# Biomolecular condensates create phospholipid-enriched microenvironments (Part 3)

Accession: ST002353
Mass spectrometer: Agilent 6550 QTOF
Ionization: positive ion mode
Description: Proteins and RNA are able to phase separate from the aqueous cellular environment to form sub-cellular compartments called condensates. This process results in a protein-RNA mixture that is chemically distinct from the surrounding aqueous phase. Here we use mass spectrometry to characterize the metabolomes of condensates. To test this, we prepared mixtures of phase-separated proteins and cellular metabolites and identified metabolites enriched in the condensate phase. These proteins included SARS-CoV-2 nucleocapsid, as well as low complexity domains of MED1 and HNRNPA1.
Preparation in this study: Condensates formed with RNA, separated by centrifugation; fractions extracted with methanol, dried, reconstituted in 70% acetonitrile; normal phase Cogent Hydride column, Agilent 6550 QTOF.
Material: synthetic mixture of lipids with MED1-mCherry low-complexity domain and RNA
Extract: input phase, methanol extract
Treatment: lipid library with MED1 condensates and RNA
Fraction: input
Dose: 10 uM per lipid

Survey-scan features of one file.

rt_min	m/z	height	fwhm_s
27.78	137.059	1.3e4	15
27.82	159.101	1.4e4	13
27.85	201.087	1.3e4	15
27.85	358.222	1.3e4	48
27.88	313.144	1.3e4	19
28.13	195.137	1.4e4	5
28.21	159.101	1.4e4	31
28.23	137.059	1.3e4	11
28.38	129.055	1.3e4	8
28.40	227.166	1.4e4	51
28.46	278.211	1.4e4	16
28.50	195.102	1.2e4	8
28.61	185.117	1.2e4	14
28.66	199.133	1.2e4	7
28.71	137.059	1.2e4	8
28.73	278.211	1.3e4	7
28.74	129.054	1.4e4	9
28.83	229.179	1.3e4	5
28.86	157.122	1.3e4	9
